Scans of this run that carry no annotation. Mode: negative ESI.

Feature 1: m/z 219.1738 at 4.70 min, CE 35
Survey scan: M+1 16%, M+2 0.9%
219.1739	100
101.0704	1
128.0333	1

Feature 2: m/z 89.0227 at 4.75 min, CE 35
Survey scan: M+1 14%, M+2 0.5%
89.0228	100
71.0122	3
87.0070	2
74.0024	1

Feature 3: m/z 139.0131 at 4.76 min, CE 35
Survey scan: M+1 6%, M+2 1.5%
95.0234	100
67.0285	8

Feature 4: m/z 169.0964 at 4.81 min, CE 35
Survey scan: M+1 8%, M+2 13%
169.0966	100
125.0956	33
126.0291	32
71.0122	7
99.0437	5
125.0336	5
101.8919	4

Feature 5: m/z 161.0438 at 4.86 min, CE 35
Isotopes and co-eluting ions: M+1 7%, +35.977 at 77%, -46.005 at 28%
119.0235	100
120.0438	84
147.0436	74
61.9868	59
96.9644	38
101.0226	28
75.0071	25
72.0073	22
73.0280	22
145.0490	16
85.0275	9
103.0018	9
71.0121	8

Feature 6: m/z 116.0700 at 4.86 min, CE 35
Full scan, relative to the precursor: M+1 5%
59.9837	100
74.0231	66
73.0278	37
116.0699	36
60.9915	20
86.0230	17
72.0441	10
98.0233	10
72.9682	8
71.0124	4
71.0488	4
99.0071	4

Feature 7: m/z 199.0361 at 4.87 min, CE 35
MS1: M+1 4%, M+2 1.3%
62.9625	100
199.0360	96
80.9730	28
128.9951	15

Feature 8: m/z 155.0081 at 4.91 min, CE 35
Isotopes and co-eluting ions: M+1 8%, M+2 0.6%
111.0183	100

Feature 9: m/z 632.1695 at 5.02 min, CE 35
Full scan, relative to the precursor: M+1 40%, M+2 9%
199.0361	100
511.1564	94
602.1568	18
526.1764	16
525.1711	13
62.9625	7
558.1716	5
510.1462	4

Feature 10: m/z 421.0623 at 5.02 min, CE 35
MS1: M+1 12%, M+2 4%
199.0359	100
62.9625	16

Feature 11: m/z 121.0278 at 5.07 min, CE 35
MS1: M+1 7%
121.0278	100
93.0329	6
57.0496	1

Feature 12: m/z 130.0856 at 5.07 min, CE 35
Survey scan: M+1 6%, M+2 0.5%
130.0855	100
59.0236	3
86.0594	2
112.0388	2
87.0434	1

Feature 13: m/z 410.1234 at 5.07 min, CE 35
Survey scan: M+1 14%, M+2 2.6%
199.0359	100
62.9625	17

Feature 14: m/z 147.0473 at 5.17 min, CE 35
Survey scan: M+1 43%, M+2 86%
74.0230	100
87.0071	60
100.0390	43
85.0470	39
85.0276	32
75.0265	27
117.0370	23
129.0175	20
99.0261	16
147.0482	15
118.0400	13
84.0436	13
100.0292	12
116.0336	12
71.0312	11
60.9736	10
70.0282	9
73.0280	9
121.1562	8
68.9939	8

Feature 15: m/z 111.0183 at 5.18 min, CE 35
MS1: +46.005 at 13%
68.9942	100
70.0282	10
69.0330	7
92.1643	7
53.4527	6
67.5968	6

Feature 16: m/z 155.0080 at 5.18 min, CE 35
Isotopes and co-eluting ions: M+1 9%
113.0589	100
113.0341	36
113.0251	21
112.0218	18
59.9836	14
74.0229	12
65.0063	11

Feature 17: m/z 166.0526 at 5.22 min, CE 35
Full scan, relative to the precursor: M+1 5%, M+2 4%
166.0526	100
79.9557	36
68.9941	5
80.9635	3

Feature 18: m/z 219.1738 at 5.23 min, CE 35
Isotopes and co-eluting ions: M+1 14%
219.1740	100
219.0899	1
219.2185	1
219.1392	1
219.2695	1

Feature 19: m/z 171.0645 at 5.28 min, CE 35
129.0903	100
155.0447	51
111.0545	27
58.0280	22
154.9456	22
127.0496	17
87.0546	16
79.9556	16
111.0797	16
129.0645	15
102.9548	13
130.0488	13
78.9572	12
87.0071	11
55.9852	10

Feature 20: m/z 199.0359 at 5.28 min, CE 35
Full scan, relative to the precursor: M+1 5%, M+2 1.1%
62.9625	100
199.0360	100
80.9730	27

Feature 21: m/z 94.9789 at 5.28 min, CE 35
76.9684	100
94.9789	80

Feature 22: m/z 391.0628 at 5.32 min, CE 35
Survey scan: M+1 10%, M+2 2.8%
129.0175	100
191.0179	14
85.0278	13
57.0330	7
199.0359	5

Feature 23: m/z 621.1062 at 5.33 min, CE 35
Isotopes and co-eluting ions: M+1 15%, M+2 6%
199.0360	100
62.9625	5

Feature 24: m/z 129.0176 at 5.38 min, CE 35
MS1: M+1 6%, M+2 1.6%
67.0173	100
58.9923	90
68.9941	80
57.0330	53
85.0278	35
129.0173	12
86.0595	12
71.0121	8
112.0385	8
83.0121	5

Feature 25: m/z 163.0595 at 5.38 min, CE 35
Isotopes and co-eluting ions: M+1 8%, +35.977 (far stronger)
101.0227	100
163.0596	54
113.0228	32
71.0122	27
85.0278	19
83.0121	10
59.0122	9
131.0333	9
119.0232	8
73.0279	6
96.9643	6
89.0227	5
57.0329	5

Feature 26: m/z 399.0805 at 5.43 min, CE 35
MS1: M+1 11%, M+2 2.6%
199.0360	100
62.9625	15

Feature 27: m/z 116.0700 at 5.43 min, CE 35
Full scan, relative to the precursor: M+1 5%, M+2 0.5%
116.0700	100
98.0230	2
72.0438	1
73.0279	1
60.9915	1
74.0228	1
102.9152	1

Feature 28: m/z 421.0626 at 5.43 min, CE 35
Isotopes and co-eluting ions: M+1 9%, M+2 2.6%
199.0361	100
62.9625	15

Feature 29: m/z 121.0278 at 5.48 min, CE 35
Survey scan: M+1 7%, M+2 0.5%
121.0277	100
93.0328	9
108.8823	2
59.0779	1

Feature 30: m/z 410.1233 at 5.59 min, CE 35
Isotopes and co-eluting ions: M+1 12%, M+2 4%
199.0359	100
62.9625	18

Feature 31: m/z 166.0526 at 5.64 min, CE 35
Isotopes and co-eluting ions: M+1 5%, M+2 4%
166.0525	100
79.9556	36
68.9941	5
80.9635	3

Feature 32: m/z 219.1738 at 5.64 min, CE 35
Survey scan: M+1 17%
219.1740	100
219.2089	2
219.0888	1
219.1285	1
219.2684	1

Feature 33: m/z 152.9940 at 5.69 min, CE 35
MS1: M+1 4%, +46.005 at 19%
80.9730	100
111.0182	44
62.9625	41
137.9815	25
84.0074	22
109.0388	11
112.0024	9
93.0326	7
78.9575	6
109.9463	5

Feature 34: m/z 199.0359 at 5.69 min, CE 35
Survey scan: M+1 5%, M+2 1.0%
199.0360	100
62.9625	96
80.9730	28

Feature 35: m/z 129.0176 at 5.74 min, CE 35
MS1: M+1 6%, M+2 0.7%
88.0387	100
102.0179	40
70.0282	36
87.0435	28
74.0230	7
85.0640	7
116.9120	6
89.0422	6
72.0075	5
118.8994	5
115.9072	5

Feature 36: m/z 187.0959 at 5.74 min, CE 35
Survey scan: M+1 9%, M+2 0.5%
125.0954	100
187.0955	32
97.0641	6
126.0988	4

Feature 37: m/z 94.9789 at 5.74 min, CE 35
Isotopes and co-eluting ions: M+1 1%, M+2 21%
76.9684	100
94.9789	80

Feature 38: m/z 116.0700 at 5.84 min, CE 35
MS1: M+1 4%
116.0700	100
98.0230	3
73.0278	2
72.0438	2
60.9915	1

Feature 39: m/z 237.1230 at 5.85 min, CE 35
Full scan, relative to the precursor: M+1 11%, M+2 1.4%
237.1232	100
166.0526	44
193.1330	15
149.0596	3
114.0548	2
80.9728	2

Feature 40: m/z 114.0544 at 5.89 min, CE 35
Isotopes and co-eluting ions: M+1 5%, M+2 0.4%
114.0544	100
66.0331	2
71.0122	1
86.0229	1
112.0389	1

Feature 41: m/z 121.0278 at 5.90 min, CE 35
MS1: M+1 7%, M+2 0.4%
121.0278	100
93.0328	10
108.0198	3

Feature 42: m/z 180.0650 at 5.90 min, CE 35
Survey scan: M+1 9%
163.0383	100
180.0650	92
119.0485	63
72.0075	31
93.0329	23

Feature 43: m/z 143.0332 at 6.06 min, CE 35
101.0591	100
56.9942	98
101.0227	83
88.0386	64
103.0495	27
102.0542	26
84.0438	17
101.0701	16
83.0486	14
97.0911	12
86.0135	12
100.9842	12
71.0123	12
114.9308	11
110.0679	11
88.0308	10
70.0208	10

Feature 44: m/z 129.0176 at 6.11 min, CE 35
88.0388	100
58.0282	14
59.0122	13
87.0437	8
74.9542	4
57.0022	4

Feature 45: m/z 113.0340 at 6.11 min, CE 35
68.9942	100
66.0332	42
86.0231	17
69.0327	13
113.0343	12
85.0279	7

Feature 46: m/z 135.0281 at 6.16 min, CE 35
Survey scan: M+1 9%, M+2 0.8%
75.0071	100
135.0280	72
72.9914	14
117.0176	8
89.0227	5
59.0122	4

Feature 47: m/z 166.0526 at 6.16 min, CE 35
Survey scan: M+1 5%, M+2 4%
166.0525	100
79.9556	34
68.9941	5
80.9635	3

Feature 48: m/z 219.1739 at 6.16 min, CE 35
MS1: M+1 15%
219.1740	100
60.9915	2

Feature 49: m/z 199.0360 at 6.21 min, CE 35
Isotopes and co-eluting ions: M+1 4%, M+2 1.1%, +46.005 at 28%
62.9625	100
199.0361	88
128.9951	74
80.9730	27
68.9941	19
58.9923	15
146.9859	12
181.1328	4

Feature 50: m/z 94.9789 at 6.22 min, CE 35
76.9683	100
94.9788	80

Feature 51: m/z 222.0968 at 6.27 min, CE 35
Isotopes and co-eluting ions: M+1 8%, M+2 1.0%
60.9915	100
73.0279	37
101.0227	35
71.0122	14
59.9837	11
130.0492	10
59.0123	10
57.0330	9
87.0071	6
83.0122	4

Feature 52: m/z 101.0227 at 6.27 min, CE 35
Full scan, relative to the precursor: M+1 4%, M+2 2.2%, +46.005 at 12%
56.9942	100
60.9915	61
57.0330	7
71.0123	5
99.0408	4
73.0279	4

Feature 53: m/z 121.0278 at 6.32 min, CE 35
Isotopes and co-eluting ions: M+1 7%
121.0277	100
93.0328	10
108.0200	3

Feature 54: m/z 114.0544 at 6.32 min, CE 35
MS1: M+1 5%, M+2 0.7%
114.0543	100
71.0122	13
66.0332	2
86.0229	1
68.9940	1
59.0120	1
71.0487	1

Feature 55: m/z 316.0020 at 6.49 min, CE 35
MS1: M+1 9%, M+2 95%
78.9172	100

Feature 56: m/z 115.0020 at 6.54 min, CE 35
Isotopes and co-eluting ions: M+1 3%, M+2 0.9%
71.0122	100
115.0020	10

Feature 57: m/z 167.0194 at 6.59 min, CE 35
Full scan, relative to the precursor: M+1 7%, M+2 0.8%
167.0193	100
124.0135	57
96.0186	9
68.9941	8
132.8661	3
142.0240	3

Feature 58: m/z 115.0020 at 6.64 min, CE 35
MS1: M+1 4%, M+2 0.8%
73.0278	100
74.0231	48
80.9151	21
99.0071	11
78.9172	10
59.0122	9
60.9915	8
72.0440	8
71.0120	6
72.0074	6
72.9678	5
71.0485	4

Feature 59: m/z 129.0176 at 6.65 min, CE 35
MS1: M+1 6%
87.0434	100
114.0179	47
74.0231	32
94.9235	28
88.0388	24
85.0643	23
70.0282	19
78.9169	15
92.9261	14
72.9915	14
112.0387	13
86.0225	13
87.0550	13

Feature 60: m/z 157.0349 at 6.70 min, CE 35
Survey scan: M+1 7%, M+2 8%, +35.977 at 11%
97.0026	100
114.0292	81
113.0589	11
71.0234	9
157.0350	8
140.0081	5

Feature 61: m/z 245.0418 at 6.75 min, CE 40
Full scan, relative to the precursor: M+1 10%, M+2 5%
152.9942	100
78.9573	59
171.0046	54
245.0417	24
96.9679	5
101.0227	4

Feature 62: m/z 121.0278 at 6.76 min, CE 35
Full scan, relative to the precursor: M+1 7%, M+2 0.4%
121.0277	100
93.0329	9
108.0199	2
85.0388	1

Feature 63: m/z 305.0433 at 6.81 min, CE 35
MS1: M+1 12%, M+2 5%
94.9234	100
143.0446	85
128.0338	36
160.0060	35
226.0535	33
74.0231	30
166.0677	17
99.0545	17
179.0444	15
92.9264	15
254.0496	14
87.0550	14
161.0090	12
177.0318	12
275.1130	12
102.0243	11
72.9415	11
125.0338	11
146.0446	11
124.8851	11
105.0055	10
113.1269	9

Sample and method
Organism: Mus musculus
Acquired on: Thermo Q Exactive Orbitrap
Preparation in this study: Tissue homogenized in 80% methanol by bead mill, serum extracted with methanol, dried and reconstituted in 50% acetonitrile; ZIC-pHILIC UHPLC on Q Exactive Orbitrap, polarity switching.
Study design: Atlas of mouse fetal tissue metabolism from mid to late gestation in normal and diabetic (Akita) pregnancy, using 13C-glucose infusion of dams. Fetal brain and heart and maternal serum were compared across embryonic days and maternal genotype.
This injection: health: diabetic pregnancy (hyperglycemic); time: embryonic day 10; material: fetal heart; treatment: 13C-glucose infusion of dam for 3 hours; genotype: Akita diabetic dam
Title: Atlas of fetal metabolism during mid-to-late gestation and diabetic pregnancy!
